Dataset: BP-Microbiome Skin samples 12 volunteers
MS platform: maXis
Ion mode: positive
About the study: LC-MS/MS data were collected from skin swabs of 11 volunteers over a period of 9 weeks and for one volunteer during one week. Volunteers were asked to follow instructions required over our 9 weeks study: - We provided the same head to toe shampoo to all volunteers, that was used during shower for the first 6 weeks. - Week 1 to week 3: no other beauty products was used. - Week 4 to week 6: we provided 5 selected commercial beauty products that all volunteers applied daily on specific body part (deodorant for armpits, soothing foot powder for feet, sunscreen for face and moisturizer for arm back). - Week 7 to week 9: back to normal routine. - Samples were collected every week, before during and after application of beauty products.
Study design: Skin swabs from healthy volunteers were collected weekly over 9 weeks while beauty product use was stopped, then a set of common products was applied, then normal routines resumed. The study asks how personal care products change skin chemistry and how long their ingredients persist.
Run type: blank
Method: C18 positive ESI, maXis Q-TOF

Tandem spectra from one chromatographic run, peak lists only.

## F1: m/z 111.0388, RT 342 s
79.019 (4895); 88.022 (5175); 96.008 (3706); 97.029 (5034); 99.015 (4336); 99.102 (1399); 100.030 (3427); 100.044 (1958); 106.033 (3986); 108.021 (3496); 109.020 (3916); 109.040 (3427); 111.039 (9999)

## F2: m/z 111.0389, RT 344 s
88.021 (4563); 91.023 (4160); 96.008 (4094); 97.028 (9999); 99.013 (3020); 100.032 (4160); 102.032 (3691); 108.013 (5102)

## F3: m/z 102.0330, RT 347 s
79.016 (3999); 88.022 (9999); 97.030 (3999); 100.034 (3061)

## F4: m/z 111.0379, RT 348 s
87.006 (8173); 88.022 (9999); 96.009 (4206); 97.028 (5078); 98.018 (2301); 98.864 (2142); 98.959 (1587); 99.013 (4919); 100.032 (4602); 108.017 (5952); 108.038 (1031); 108.897 (2221); 111.040 (4284)

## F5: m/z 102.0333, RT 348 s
79.017 (1587); 84.958 (1317); 88.023 (9999); 91.027 (1737); 97.028 (3562); 100.030 (2395)

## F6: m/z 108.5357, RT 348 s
79.394 (600); 84.722 (600); 88.507 (9999); 88.548 (1598); 90.527 (7194); 98.517 (5195); 99.510 (6992); 101.049 (2399)

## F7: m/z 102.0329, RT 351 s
79.017 (9081); 83.975 (3669); 84.960 (5781); 88.018 (7983); 91.018 (5688); 97.029 (9999)

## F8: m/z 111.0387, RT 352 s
79.019 (5209); 83.081 (2363); 87.002 (1212); 88.022 (9999); 89.024 (1758); 97.026 (7636); 99.009 (2849); 100.029 (4787); 101.880 (727); 102.038 (4909); 106.014 (3213); 109.040 (3818)

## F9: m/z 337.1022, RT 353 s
206.976 (9999); 210.944 (4546); 220.934 (6061); 235.079 (4093); 238.042 (909); 289.127 (8030); 298.923 (7579); 319.296 (5155)

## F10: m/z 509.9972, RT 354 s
238.945 (4138); 317.186 (3706); 372.009 (3188); 381.066 (5605); 382.320 (3188); 386.928 (4914); 389.929 (3535); 439.153 (3535); 451.490 (5000); 468.759 (4138); 472.221 (3879); 484.285 (3706); 498.480 (9999); 507.332 (3017)

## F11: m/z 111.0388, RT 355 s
87.002 (9867); 88.023 (6576); 91.029 (9999); 96.010 (9208); 97.009 (8290); 98.016 (7631); 99.015 (8813); 100.014 (6445); 100.048 (2632)

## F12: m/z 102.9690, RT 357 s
79.024 (3642); 88.022 (9999); 88.866 (1655); 97.029 (5429); 101.069 (3244)

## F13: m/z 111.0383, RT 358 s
74.972 (3713); 88.023 (9999); 96.009 (4929); 97.026 (4714); 99.011 (4855); 99.986 (1142); 100.032 (5497); 105.012 (4357); 107.935 (2071); 108.015 (3142); 111.036 (4785)

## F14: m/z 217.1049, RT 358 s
80.951 (5839); 82.944 (5488); 128.949 (4336); 158.966 (2920); 165.102 (5663); 193.150 (531); 194.012 (3274); 198.950 (5043); 217.106 (9999)

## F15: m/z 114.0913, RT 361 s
96.080 (4055); 114.091 (9999)

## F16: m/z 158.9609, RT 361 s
81.018 (5952); 90.977 (5039); 95.085 (4792); 113.965 (3471); 141.960 (9999)

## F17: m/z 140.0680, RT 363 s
84.957 (4558); 85.945 (2059); 97.037 (3969); 140.066 (9999)

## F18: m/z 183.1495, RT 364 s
97.965 (4240); 99.933 (4160); 107.071 (4318); 115.975 (5361); 141.960 (4399); 156.805 (480); 159.972 (9999); 161.043 (5200); 179.983 (5200); 183.146 (7597)

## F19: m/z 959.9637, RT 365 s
140.069 (1999); 198.082 (1666); 245.012 (2074); 390.103 (1666); 484.863 (2037); 492.986 (1741); 607.059 (2407); 706.911 (2037); 765.817 (1704); 820.683 (1629); 876.164 (1593); 897.410 (1815); 918.398 (1741); 959.973 (9999)

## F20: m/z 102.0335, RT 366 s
79.019 (2553); 88.021 (9999); 97.027 (2925)

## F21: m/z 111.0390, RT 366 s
74.974 (4389); 79.019 (4028); 87.005 (3884); 88.021 (9999); 91.008 (3381); 99.013 (8129); 100.014 (5180); 100.036 (5180); 102.030 (4389); 109.032 (4748)

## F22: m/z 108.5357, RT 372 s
87.004 (1377); 98.510 (9999); 99.532 (3945)

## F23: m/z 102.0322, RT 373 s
88.025 (9999); 90.019 (4721); 92.949 (417); 97.028 (5209); 97.074 (1389)

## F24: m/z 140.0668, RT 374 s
102.970 (9999); 132.811 (366)

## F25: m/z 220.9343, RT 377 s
90.977 (9999); 90.999 (6576); 103.025 (540); 133.883 (540); 142.918 (4685); 161.095 (4323); 190.081 (5224)

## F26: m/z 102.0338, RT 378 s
84.959 (4052); 88.023 (7187); 97.030 (9999); 99.933 (654)

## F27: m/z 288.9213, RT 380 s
80.948 (2993); 185.137 (2722); 220.932 (9999); 238.942 (1020); 252.973 (4353); 273.139 (2109); 274.057 (3061)

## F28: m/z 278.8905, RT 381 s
129.087 (6840); 149.022 (9999); 156.017 (9823); 179.104 (8246); 203.113 (7192); 211.028 (5790); 218.083 (7719); 218.115 (7192); 220.943 (6313); 234.126 (5966)

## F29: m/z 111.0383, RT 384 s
87.004 (4343); 88.023 (8617); 96.006 (3750); 97.004 (1514); 97.107 (2106); 99.011 (3684); 100.030 (9013); 100.987 (1250); 102.032 (3093); 107.011 (4343); 108.011 (987); 109.017 (1908); 109.125 (1382); 111.036 (9999)

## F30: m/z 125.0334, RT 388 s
124.038 (3191); 124.093 (9999); 125.029 (3474); 125.058 (3759)

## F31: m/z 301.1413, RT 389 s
110.089 (261); 183.814 (261); 191.215 (261); 201.132 (2174); 283.145 (1305); 283.932 (1913); 284.937 (2130); 301.137 (9999)

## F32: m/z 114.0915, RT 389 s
98.079 (216); 102.012 (1618); 114.090 (9999)

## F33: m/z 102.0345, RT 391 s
79.016 (6904); 84.958 (4602); 88.020 (9999); 97.035 (5576)

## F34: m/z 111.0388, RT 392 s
79.014 (9999); 88.023 (6708); 97.025 (6327); 99.008 (7089); 100.028 (6962); 106.035 (8100); 107.009 (7592); 109.013 (7592)

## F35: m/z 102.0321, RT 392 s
79.017 (5556); 84.958 (3408); 88.023 (9999)

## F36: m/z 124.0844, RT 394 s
88.025 (6635); 91.025 (7255); 96.047 (6196); 107.947 (3894); 124.083 (9999)

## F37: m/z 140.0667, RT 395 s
84.962 (5449); 102.968 (4228); 117.959 (3496); 140.070 (9999)

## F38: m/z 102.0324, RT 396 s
79.015 (6000); 84.963 (5092); 88.022 (9999); 97.026 (6635); 100.032 (6181); 102.032 (5000)

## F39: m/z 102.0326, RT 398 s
79.016 (6049); 88.021 (5161); 90.015 (1371); 97.023 (9999); 98.030 (5405); 100.026 (5405)

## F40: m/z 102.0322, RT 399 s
88.021 (9999); 97.029 (4958)

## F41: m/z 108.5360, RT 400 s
75.036 (428); 87.004 (9999); 88.505 (5356); 94.238 (3501); 95.920 (2644); 97.513 (3642); 98.510 (4643); 99.512 (1285); 100.504 (4357)

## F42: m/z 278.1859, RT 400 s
82.942 (3845); 121.030 (3930); 149.021 (9999); 182.910 (5126); 204.092 (4187); 237.901 (3418); 241.957 (4187); 243.896 (3759); 255.963 (1965); 261.203 (3332); 274.976 (5043); 278.190 (1709)

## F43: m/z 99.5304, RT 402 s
88.023 (9999); 98.017 (4421)

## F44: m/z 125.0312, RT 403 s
107.949 (9999)

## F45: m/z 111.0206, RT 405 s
79.021 (4196); 89.005 (4321); 97.030 (9999); 99.015 (4506); 99.134 (1235)

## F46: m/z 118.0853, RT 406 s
80.496 (2081); 118.087 (9999)

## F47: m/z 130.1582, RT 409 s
97.025 (8695); 102.030 (9999); 106.002 (6664); 108.862 (3479); 111.021 (9999); 113.058 (1739); 114.103 (5942); 116.979 (6957); 130.155 (7099)

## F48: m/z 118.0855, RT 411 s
102.053 (1428); 118.086 (9999)

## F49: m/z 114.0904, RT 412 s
77.620 (3391); 114.093 (9999)

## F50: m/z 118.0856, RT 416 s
82.799 (4372); 118.085 (9999)

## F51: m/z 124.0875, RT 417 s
80.894 (837); 112.982 (744); 124.089 (9999)

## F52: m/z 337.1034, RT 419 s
111.084 (2922); 137.134 (3315); 141.059 (3427); 164.934 (3203); 191.177 (1854); 251.234 (1798); 258.901 (3427); 296.146 (1124); 296.899 (2472); 301.282 (2359); 304.295 (2023); 318.235 (1067); 319.284 (2922); 337.105 (9999)

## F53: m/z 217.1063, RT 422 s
80.944 (4299); 82.944 (5351); 113.058 (6142); 166.949 (2719); 197.987 (1578); 200.076 (4035); 217.103 (9999)

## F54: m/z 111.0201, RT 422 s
79.017 (5849); 87.002 (1999); 88.022 (9999); 96.014 (5185); 97.029 (5331); 98.007 (4592); 99.013 (9701); 99.090 (1555); 99.921 (889); 100.011 (3852); 100.030 (4592); 100.116 (3332)

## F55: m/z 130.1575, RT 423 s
109.013 (2317); 120.022 (9999); 130.159 (5976)

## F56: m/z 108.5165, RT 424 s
74.938 (5439); 98.514 (9999); 99.520 (2895); 99.699 (1053)

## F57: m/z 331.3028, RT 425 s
80.946 (5109); 149.055 (9999); 195.920 (5219); 245.192 (5763); 262.921 (4459); 265.908 (3915); 281.191 (5873); 282.196 (4675); 297.242 (4784); 303.889 (4132); 308.212 (1848); 312.214 (5328)

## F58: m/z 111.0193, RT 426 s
79.014 (7611); 87.999 (8059); 88.022 (9552); 99.015 (9999); 100.014 (9552); 106.012 (8803); 108.019 (5520); 109.024 (9552)

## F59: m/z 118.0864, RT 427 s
86.904 (331); 113.963 (3425); 118.084 (9999)

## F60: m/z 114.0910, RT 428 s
96.074 (2944); 114.091 (9999)
